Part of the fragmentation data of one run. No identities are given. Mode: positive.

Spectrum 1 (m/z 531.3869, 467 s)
200.9527|11
531.3870|100

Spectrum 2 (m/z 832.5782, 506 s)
86.0943|2
146.9816|27
148.9872|3
164.9915|4
184.0730|100
185.0765|5
226.9535|5
341.3041|4
489.2387|2
627.5338|5
647.5057|13
648.5010|9
649.5161|38
650.5215|14
651.5286|7
653.5459|2
771.4874|8
772.5026|5
773.5048|35
774.5119|10
775.5043|2
830.5732|12
832.5801|43

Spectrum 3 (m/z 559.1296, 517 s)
158.9627|4
184.8889|6
380.3250|4
559.1285|100

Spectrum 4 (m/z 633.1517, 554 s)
158.9661|4
184.8873|3
226.9513|4
633.1498|100

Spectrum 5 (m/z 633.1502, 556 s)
158.9616|5
184.8881|5
357.0739|5
633.1495|100

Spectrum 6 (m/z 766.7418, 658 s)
90.9780|10
158.9644|29
184.0789|3
200.9507|6
216.9226|3
226.9513|100
227.9545|2
228.9514|3
294.9392|7
324.8954|3
362.9268|11
430.9170|4

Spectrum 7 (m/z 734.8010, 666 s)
90.9781|8
158.9645|33
176.0662|2
184.0736|12
184.8882|2
200.9559|2
216.9221|4
226.9514|100
227.9567|4
294.9399|6
362.9265|12
430.9146|4
673.5028|4
691.5106|4

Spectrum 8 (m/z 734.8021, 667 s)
90.9763|7
158.9646|32
175.0390|2
184.0717|17
185.0750|3
216.9217|4
226.9513|100
227.9548|7
228.9571|2
294.9384|7
362.9251|16
392.8889|2
430.9174|3
673.5032|3
691.5112|3

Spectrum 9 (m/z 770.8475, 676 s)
90.9774|3
158.9639|17
200.9535|4
226.9510|100
227.9562|4
228.9545|2
294.9379|7
362.9243|23
430.9140|15

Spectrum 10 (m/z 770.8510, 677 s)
90.9775|6
158.9639|19
184.0731|2
200.9523|6
226.9514|100
227.9546|4
294.9409|7
362.9264|17
363.9305|2
430.9128|10

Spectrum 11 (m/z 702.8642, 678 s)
90.9766|10
158.9641|29
200.9519|4
226.9514|100
227.9533|6
294.9406|5
362.9262|11
430.9125|5

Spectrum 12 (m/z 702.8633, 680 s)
90.9757|6
158.9639|30
200.9509|3
226.9510|100
227.9552|3
294.9370|3
362.9240|13
430.9139|5

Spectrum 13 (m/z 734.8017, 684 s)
90.9779|5
158.9635|38
184.0721|10
200.9524|4
226.9513|100
227.9541|4
294.9414|3
362.9272|12
430.9146|4
691.5074|3

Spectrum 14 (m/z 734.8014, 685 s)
90.9763|7
158.9641|31
184.0745|8
200.9520|3
226.9518|100
227.9563|5
294.9393|8
362.9247|11
430.9157|4
691.5103|4

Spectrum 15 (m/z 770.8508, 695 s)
90.9776|6
158.9633|21
226.9511|100
227.9550|4
294.9386|8
362.9250|26
430.9129|16
431.9185|2
498.8988|2

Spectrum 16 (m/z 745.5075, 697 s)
83.0609|50
90.9752|10
158.9645|13
200.9516|100
226.9516|44
268.9427|5
269.9927|11
270.9764|22
311.0117|6
336.9254|30
404.9162|16
472.9035|6

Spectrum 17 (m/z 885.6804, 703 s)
90.9777|9
158.9642|18
200.9535|5
216.9224|8
226.9513|68
227.9547|4
270.9745|8
336.9269|6
352.9011|4
362.9284|14
420.8901|4
430.9165|19
474.9426|4
498.8961|6
885.6742|100

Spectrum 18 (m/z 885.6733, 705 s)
90.9766|8
158.9641|16
200.9523|4
226.9519|59
269.9933|3
270.9760|9
280.9951|3
336.9283|4
352.8959|4
354.8920|3
362.9270|16
430.9155|16
634.8885|3
885.6724|100

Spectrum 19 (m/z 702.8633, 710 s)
90.9766|6
158.9642|29
226.9516|100
227.9541|4
294.9388|4
362.9266|13
430.9134|7

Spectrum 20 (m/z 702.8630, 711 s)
90.9765|8
158.9636|23
226.9512|100
227.9550|4
294.9394|4
362.9241|14
430.9140|6

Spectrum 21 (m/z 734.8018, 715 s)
90.9765|7
158.9645|24
184.0730|6
200.9516|2
226.9515|100
227.9547|5
294.9395|5
362.9255|15
430.9174|9
498.9023|2
691.5085|3

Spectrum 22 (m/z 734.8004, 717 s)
90.9770|9
158.9634|27
184.0719|7
226.9507|100
227.9548|5
294.9366|6
362.9262|15
430.9124|10
498.8934|2
673.5076|4
691.5077|4

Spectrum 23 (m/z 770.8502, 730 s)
90.9766|5
158.9639|21
226.9510|100
227.9541|5
228.9549|2
294.9385|6
362.9256|28
430.9136|13

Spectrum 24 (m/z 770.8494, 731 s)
90.9776|4
158.9640|19
200.9512|2
226.9510|100
227.9546|5
294.9374|6
362.9264|19
430.9113|14
498.9002|3

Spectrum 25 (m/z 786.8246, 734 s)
158.9635|29
174.9504|5
175.0357|5
176.0684|3
200.9520|8
226.9509|100
227.9550|4
243.9397|4
312.0408|9
336.9262|6
362.9262|26
379.9193|4
430.9115|4
447.9080|5

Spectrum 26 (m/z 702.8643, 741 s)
90.9774|7
158.9642|22
200.9520|3
226.9514|100
227.9545|4
294.9396|6
362.9264|14
430.9113|5

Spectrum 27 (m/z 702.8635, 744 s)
90.9763|7
158.9640|22
200.9516|3
226.9511|100
227.9567|3
294.8660|2
294.9368|3
362.8493|3
362.9261|16
430.9127|5

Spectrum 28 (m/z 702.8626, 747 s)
90.9775|6
158.9636|22
226.9511|100
227.9540|4
294.9378|5
362.9258|14
430.9134|7

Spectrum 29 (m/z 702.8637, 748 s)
90.9768|7
158.9640|23
226.9512|100
227.9547|3
294.9381|6
362.9256|13
430.9134|5

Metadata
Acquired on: maXis
Study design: Untargeted metabolomics of gut sections from Kyphosus fish fed monodiets of seaweeds (Sargassum, Gracilaria or a mixture) in captivity, compared with wild-caught fish. The design compares diets and gut sections.
Run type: blank
Dataset: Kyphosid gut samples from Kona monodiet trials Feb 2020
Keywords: fish, seaweed, digestion, metabolomics
